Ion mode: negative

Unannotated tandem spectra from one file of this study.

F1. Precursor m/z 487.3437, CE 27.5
strong (>30%): 487.3436
weak (<5%): 70.9063

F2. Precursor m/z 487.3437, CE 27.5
strong (>30%): 487.3437

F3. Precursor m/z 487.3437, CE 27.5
strong (>30%): 487.3437

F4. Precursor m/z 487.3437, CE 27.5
strong (>30%): 487.3437
weak (<5%): 69.3656

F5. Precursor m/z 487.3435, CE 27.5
strong (>30%): 487.3439

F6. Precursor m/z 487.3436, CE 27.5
strong (>30%): 487.3439

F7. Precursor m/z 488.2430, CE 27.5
strong (>30%): 291.1971
medium (5-30%): 488.2439 165.1279 247.2069 292.2004 78.9579 273.1864 214.0483
weak (<5%): 140.0112

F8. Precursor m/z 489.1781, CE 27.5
strong (>30%): 371.1506 353.1402 309.1502
medium (5-30%): 135.0292 489.1782 75.0077 327.1608 372.1540 354.1435
weak (<5%): 197.0605 310.1536 59.0126 241.0510

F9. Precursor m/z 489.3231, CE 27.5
strong (>30%): 489.3225
medium (5-30%): 293.2127
weak (<5%): 78.9578 113.0963 59.0126 69.9394 73.0283

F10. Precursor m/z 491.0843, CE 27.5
strong (>30%): 491.0840 229.0143 285.0046 345.0255 344.0178
medium (5-30%): 59.0126 201.0191 269.1763 257.0095 316.0227 288.0285 185.0242 87.0442 230.0203
weak (<5%): 101.0234 71.0127 89.0234 241.0149 113.0235 75.0076 286.0093 61.9871

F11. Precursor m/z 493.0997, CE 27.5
strong (>30%): 119.0494 163.0395 243.0664 287.0568
medium (5-30%): 121.0286 449.1093 162.0315 117.0336 123.0443 145.0290 59.0126
weak (<5%): 75.0077 325.0937 164.0430 244.0691 133.0287

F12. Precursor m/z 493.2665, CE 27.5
strong (>30%): 59.0126 89.0233 71.0127 179.0556 101.0235
medium (5-30%): 119.0341 113.0235 74.9899 136.9907 161.0450 433.2448 85.0284 143.0344 96.9590 151.0029 73.0283
weak (<5%): 57.0333 135.0290 72.9919 120.9955 149.0449 78.9177

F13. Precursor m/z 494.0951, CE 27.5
strong (>30%): 61.9872
medium (5-30%): 431.0991 284.0333 255.0302 285.0408 227.0350

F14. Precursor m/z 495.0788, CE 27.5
strong (>30%): 287.0202 331.0103 359.0620 259.0254 151.0029 166.9982 178.9983 315.0151 154.9980 109.0285 194.9926 139.0029
medium (5-30%): 231.0301 243.0309 181.0139 125.0236 177.0190 203.0345 261.0404 99.0077 303.0157 301.0357

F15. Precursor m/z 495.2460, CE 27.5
strong (>30%): 89.0234 435.2244 59.0126 71.0127 149.0450 152.9953 101.0235
medium (5-30%): 99.0078 78.9579 73.0283 191.0561 113.0236 495.2408 131.0343 436.2279 119.0341 251.0776 85.0284 125.0237
weak (<5%): 161.0449 61.9871 179.0557

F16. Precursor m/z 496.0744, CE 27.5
strong (>30%): 433.0782 300.0280 301.0354 271.0252
medium (5-30%): 255.0302 61.9872 151.0031 243.0300 434.0818 178.9983
weak (<5%): 272.0302

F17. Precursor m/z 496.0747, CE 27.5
strong (>30%): 433.0782 300.0280 301.0356 271.0253
medium (5-30%): 61.9872 255.0300 151.0029 209.1181 434.0808 178.9982
weak (<5%): 243.0313 59.0127 302.0398 107.0129

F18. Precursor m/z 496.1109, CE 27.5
strong (>30%): 61.9871

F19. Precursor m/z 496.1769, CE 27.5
strong (>30%): 496.1769 141.0662
medium (5-30%): 185.0564 74.0236 308.1332 240.1068 99.0554 143.0456 72.0443 70.0286 452.1871 61.9871 266.1227 326.1441
weak (<5%): 222.0961 58.0286 125.0226 168.0058 478.1656 86.0235 434.1765 125.0346

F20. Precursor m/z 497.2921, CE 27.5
strong (>30%): 485.2918
medium (5-30%): 405.2798 486.2941 403.2658 404.2726 417.2832 497.2922 435.2944 69.8833 407.2980
weak (<5%): 467.2815 421.2726 419.2599 434.2823 429.2433

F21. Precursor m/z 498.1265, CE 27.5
strong (>30%): 61.9871 151.0394 435.1303 273.0773
medium (5-30%): 109.0286 125.0236 107.0493
weak (<5%): 121.0286 168.0057 436.1354 163.0395

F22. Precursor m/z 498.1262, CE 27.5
strong (>30%): 61.9871
medium (5-30%): 273.0773 167.0344

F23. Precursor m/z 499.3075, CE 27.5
strong (>30%): 499.3075 451.2861
medium (5-30%): 452.2902
weak (<5%): 469.2970

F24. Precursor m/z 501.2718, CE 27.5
strong (>30%): 59.0126

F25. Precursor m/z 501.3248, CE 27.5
strong (>30%): 501.3234
weak (<5%): 165.0186 455.3120 421.3121 137.0237 59.0126 289.0655 483.3123 166.0227 288.0612 393.3174 307.2423 138.0269 167.0228 290.0699 60.9918 125.0237 71.0490 150.0314 453.3022 111.0079 122.0368

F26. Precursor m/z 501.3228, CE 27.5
strong (>30%): 501.3229

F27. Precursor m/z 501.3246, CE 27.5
strong (>30%): 59.0126
medium (5-30%): 501.3238 289.0722 125.0236 111.0078
weak (<5%): 455.3167

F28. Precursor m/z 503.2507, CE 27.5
strong (>30%): 503.2506 71.0127 59.0126 89.0234 101.0234
medium (5-30%): 371.2080 113.0235 73.0283 85.0284 99.0078 149.0449 161.0449 119.0341 131.0343
weak (<5%): 83.0127 179.0558 125.0236 143.0343 191.0558 372.2119 72.9920 95.0128

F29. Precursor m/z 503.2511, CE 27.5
strong (>30%): 59.0126
medium (5-30%): 71.0127 85.0284 399.2396 113.0234 137.0237 101.0235 93.0336 89.0234 371.2072 151.0394 417.2510
weak (<5%): 161.0447 73.0283 135.0446 191.0188 131.0341 339.2342 125.0237 57.0334 136.0161 61.9871

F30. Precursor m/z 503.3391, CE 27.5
strong (>30%): 503.3386
weak (<5%): 59.0126

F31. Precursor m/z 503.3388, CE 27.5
strong (>30%): 503.3387
weak (<5%): 69.3030 455.3101

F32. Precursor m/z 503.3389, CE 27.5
strong (>30%): 503.3390
weak (<5%): 59.0126 71.0127 85.0284 89.0233 125.0239 153.0189 293.0877

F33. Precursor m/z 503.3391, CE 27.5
strong (>30%): 503.3389
weak (<5%): 441.3410 59.0126 407.2965 485.3285

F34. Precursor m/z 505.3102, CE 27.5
strong (>30%): 277.2178 307.1929 197.1179 59.0126 78.9578 505.3172 70.9163 289.1823 152.9954
medium (5-30%): 70.9198 294.7127 216.9356 454.0513 96.9211 82.9852 180.0469

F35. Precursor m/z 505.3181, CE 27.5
strong (>30%): 309.2076 169.1228
medium (5-30%): 213.1131 291.1969 151.1119 505.3203 310.2099
weak (<5%): 97.0650 487.3085 59.0125

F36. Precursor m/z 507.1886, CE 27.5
strong (>30%): 371.1507 135.0292 283.1347
medium (5-30%): 75.0076 345.1715 309.1502 353.1403 372.1539 327.1607 227.0348 301.1447 228.0429 59.0127 507.1875 172.0524
weak (<5%): 89.0234 329.1401 199.0395 311.1297

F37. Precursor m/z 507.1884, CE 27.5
strong (>30%): 371.1505 135.0292 75.0076
medium (5-30%): 59.0126 343.1555 327.1608 89.0234 160.0161 372.1543 299.1658 345.1718 325.1450 71.0127 131.0341 353.1399 309.1497 447.2232 200.0475 149.0449 283.1348
weak (<5%): 101.0233 174.0318

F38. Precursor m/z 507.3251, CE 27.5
strong (>30%): 279.2336
medium (5-30%): 471.3503 152.9952 78.9579 280.2371

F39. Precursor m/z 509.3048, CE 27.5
strong (>30%): 509.3053 447.0938
medium (5-30%): 300.0296 61.9871 480.0769 59.0127 301.0356 255.0294 119.1354 410.0888 372.2925 296.0279

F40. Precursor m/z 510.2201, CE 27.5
strong (>30%): 61.9871
weak (<5%): 447.0935

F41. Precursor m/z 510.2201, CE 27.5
strong (>30%): 61.9871

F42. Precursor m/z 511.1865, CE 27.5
strong (>30%): 511.1865 80.9641
medium (5-30%): 225.0075 94.9798 164.9858 79.9562 152.9859 78.9847 148.9908
weak (<5%): 71.0126 122.9750 211.1342 101.0234 125.0237 61.9871 134.9751 106.9801 299.0448 182.9959 206.9969 59.0126 85.0283

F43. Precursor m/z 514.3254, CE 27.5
strong (>30%): 61.9871

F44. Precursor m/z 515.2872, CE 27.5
strong (>30%): 59.0126
medium (5-30%): 455.2659 289.0724 71.0127 125.0237 137.0235 101.0234 303.0512 165.0188 61.9871 161.0451 85.0283 166.0269 89.0232 113.0234
weak (<5%): 109.0285 138.0316 177.0186 83.0128 73.0284 497.1841 57.0334

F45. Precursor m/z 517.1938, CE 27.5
strong (>30%): 59.0126 89.0234 71.0127 293.0884 125.0236 148.0524
medium (5-30%): 149.0450 101.0235 131.0343 113.0236 163.0758 85.0284 306.0775 97.0285 73.0283 83.0240
weak (<5%): 161.0450 179.1073 119.0344 223.0973 143.0346 469.2974

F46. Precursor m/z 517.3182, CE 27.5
strong (>30%): 517.3177
medium (5-30%): 499.3075 83.0491
weak (<5%): 59.0126 407.2960 500.3089 389.2867 371.2769 341.2518 445.2962 473.3281 421.2736 403.2648 451.2841 323.2395 373.2563 221.1335 377.2861 405.2825 425.3051 433.2737 455.3226

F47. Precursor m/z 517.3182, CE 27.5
strong (>30%): 517.3182 59.0126
medium (5-30%): 152.9952 78.9579 431.2212 393.3177
weak (<5%): 377.2856 455.3168 61.9870 411.3273 437.3067 473.3296 429.3382

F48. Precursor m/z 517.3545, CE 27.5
strong (>30%): 59.0126

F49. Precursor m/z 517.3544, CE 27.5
strong (>30%): 59.0126 152.9952
medium (5-30%): 78.9579 431.2212

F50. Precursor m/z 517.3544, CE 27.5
strong (>30%): 59.0126 152.9953
medium (5-30%): 78.9579 431.2213
weak (<5%): 96.9687

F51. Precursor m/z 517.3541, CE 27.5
strong (>30%): 59.0126

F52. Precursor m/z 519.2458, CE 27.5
strong (>30%): 59.0126 71.0491 319.2437 73.0283 101.0234 71.0127 405.2653
medium (5-30%): 471.3124 113.0235 455.3171 83.0127 161.0451 501.3226 385.2757 89.0233 149.0449 85.0283 119.0341 303.2111
weak (<5%): 143.0340 353.2487 125.0235

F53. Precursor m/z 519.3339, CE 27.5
strong (>30%): 519.3334
medium (5-30%): 501.3228
weak (<5%): 502.3277 409.3112 391.3017 71.0491 459.3142 393.2817 427.3208 453.2977 471.3040 373.2913 379.3022 407.2973 411.2900 435.2910

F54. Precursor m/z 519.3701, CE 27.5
strong (>30%): 59.0126

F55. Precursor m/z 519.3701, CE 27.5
strong (>30%): 59.0126

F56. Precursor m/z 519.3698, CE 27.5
strong (>30%): 59.0126
weak (<5%): 459.3495 152.9951

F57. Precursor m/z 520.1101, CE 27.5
strong (>30%): 394.0785 520.1109 177.0191 230.0093 164.0113
medium (5-30%): 125.0237 204.0300 287.0204 202.9982 373.0440 356.0406 151.0030 368.1001 338.0310 333.0257 315.0153 355.0685 186.0191 374.0515 163.0034 178.9983 191.0211

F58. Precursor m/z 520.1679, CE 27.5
strong (>30%): 61.9871

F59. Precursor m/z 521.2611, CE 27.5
strong (>30%): 59.0126 163.0606 101.0234 71.0127 89.0233
medium (5-30%): 73.0283 205.0714 461.2398 103.0391 119.0342 85.0284 143.0343 87.0077 131.0343 113.0235 72.9919 265.0936 153.0550 115.0392
weak (<5%): 145.0500 61.9871 123.0444

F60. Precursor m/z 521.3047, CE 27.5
strong (>30%): 521.3093 293.2131
medium (5-30%): 59.0127 152.9951 78.9581 61.9873 113.0964 50.0015 167.1068 414.4948 156.0460

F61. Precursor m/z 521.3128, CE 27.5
strong (>30%): 213.1131 169.1229
medium (5-30%): 307.1920 289.1815 151.1122 152.9951 521.3138 245.1913
weak (<5%): 214.1166 170.1265 325.2021 78.9580

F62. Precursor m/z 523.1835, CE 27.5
strong (>30%): 387.1456 369.1348 325.1449 135.0292
medium (5-30%): 343.1557 173.0603 75.0076 172.0524 59.0126 209.1183 388.1490 71.0127 89.0233 101.0233 151.0030 505.1769 307.1346 463.2194
weak (<5%): 326.1492 204.0428 153.0191 196.0526

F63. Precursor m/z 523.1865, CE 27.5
strong (>30%): 523.1863 80.9641
medium (5-30%): 225.0073 94.9798 164.9857 79.9562 152.9858 71.0126 148.9907 78.9847
weak (<5%): 122.9749 134.9750 206.9965 101.0235 125.0238 299.0450 106.9799 223.1342 182.9964 243.0179 73.0284 87.0077
